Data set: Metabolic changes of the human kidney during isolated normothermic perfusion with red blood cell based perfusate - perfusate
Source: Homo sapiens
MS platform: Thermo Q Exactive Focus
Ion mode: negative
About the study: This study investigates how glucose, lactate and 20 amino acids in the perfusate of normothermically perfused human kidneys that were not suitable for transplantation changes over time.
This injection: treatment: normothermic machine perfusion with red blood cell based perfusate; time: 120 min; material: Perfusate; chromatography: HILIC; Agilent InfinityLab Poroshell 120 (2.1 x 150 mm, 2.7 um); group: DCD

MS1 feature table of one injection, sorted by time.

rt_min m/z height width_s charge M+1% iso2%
16.20 174.899 4.2e4 7 - - -
16.21 119.070 5.0e4 4 - - -
16.21 188.060 2.9e4 3 - - -
16.21 175.019 1.5e5 5 - - -
16.21 179.056 2.8e4 13 - - -
16.23 78.958 1.7e5 7 - - -
16.25 196.903 5.0e4 35 - - -
16.28 146.101 8.8e4 28 - - -
16.29 140.986 8.6e4 42 - - -
16.29 90.028 5.5e4 165 - - -
16.30 119.001 4.3e4 5 - - -
16.30 125.900 2.9e4 3 - - -
16.31 175.019 1.6e5 5 - - -
16.31 95.980 1.4e5 29 - - -
16.31 147.030 1.3e5 189 - - -
16.31 76.970 6.6e4 7 - - -
16.35 78.958 1.6e5 11 - - -
16.38 175.017 1.5e5 5 - - -
16.39 119.069 5.0e4 5 - - -
16.40 76.970 6.7e4 3 - - -
16.40 125.900 3.5e4 13 - - -
16.41 174.894 1.5e5 6 - - -
16.41 119.000 5.2e4 10 - - -
16.41 175.020 8.9e4 2 - - -
16.45 78.958 1.6e5 12 - - -
16.48 174.893 1.2e5 1 - - -
16.49 175.005 3.4e4 12 - - -
16.50 174.895 1.6e5 5 - - -
16.50 119.000 5.4e4 2 - - -
16.50 174.907 3.1e4 11 - - -
16.51 183.004 2.8e4 87 - - -
16.52 174.892 4.5e4 1 - - -
16.52 125.900 3.0e4 5 - - -
16.52 179.056 2.8e4 8 - - -
16.54 78.958 1.5e5 8 - - -
16.54 175.020 1.3e5 4 - - -
16.54 119.071 4.5e4 4 - - -
16.54 119.000 5.4e4 4 - - -
16.55 140.986 7.8e4 5 - - -
16.55 124.040 6.7e4 32 - - -
16.57 76.970 7.0e4 5 - - -
16.57 175.018 1.5e5 4 - - -
16.58 119.069 5.3e4 11 - - -
16.58 113.024 3.1e4 88 - - -
16.61 78.958 1.3e5 2 - - -
16.63 174.895 1.4e5 5 - - -
16.63 140.986 8.2e4 8 - - -
16.63 119.001 4.9e4 5 - - -
16.64 175.017 1.4e5 2 - - -
16.66 125.900 3.4e4 4 - - -
16.66 185.118 2.9e4 49 - - -
16.67 78.958 1.5e5 10 - - -
16.67 175.018 1.5e5 4 - - -
16.69 118.999 4.5e4 3 - - -
16.69 196.903 6.7e4 27 - - -
16.70 174.893 1.4e5 3 - - -
16.70 76.970 6.5e4 7 - - -
16.71 125.900 3.1e4 5 - - -
16.72 119.000 4.8e4 4 - - -
16.74 175.019 1.5e5 5 - - -
16.74 174.892 8.3e4 1 - - -
16.74 201.123 2.8e4 5 - - -
16.74 156.894 3.3e4 5 - - -
16.77 78.958 1.4e5 8 - - -
16.77 119.070 5.2e4 5 - - -
16.78 174.892 1.1e5 3 - - -
16.79 131.071 7.0e4 309 - - -
16.79 228.009 2.9e4 15 - - -
16.80 78.959 1.5e5 3 - - -
16.80 105.019 1.4e5 136 - - -
16.80 174.908 3.4e4 13 - - -
16.82 119.000 4.9e4 4 - - -
16.84 175.005 3.5e4 14 - - -
16.84 76.970 6.9e4 12 - - -
16.86 85.029 5.1e4 157 - - -
16.86 387.997 3.6e4 7 - - -
16.87 119.070 5.1e4 5 - - -
16.87 174.891 4.2e4 2 - - -
16.89 174.893 1.4e5 2 - - -
16.89 118.999 4.6e4 3 - - -
16.89 125.900 3.7e4 8 - - -
16.89 78.958 1.6e5 6 - - -
16.90 159.077 3.1e4 5 - - -
16.92 174.895 1.5e5 5 - - -
16.95 358.906 4.7e4 240 - - -
16.96 174.893 1.1e5 2 - - -
16.96 119.069 5.4e4 3 - - -
16.96 175.017 1.4e5 4 - - -
16.96 159.077 2.9e4 13 - - -
16.98 119.000 5.4e4 14 - - -
16.99 174.898 6.5e4 2 - - -
16.99 148.973 3.8e4 156 - - -
17.00 175.018 1.5e5 8 - - -
17.00 119.069 5.5e4 7 - - -
17.01 78.958 1.5e5 9 - - -
17.02 125.900 3.1e4 6 - - -
17.04 143.071 7.8e4 376 - - -
17.04 78.958 1.4e5 6 - - -
17.06 114.936 2.9e4 50 - - -
17.06 76.970 6.6e4 3 - - -
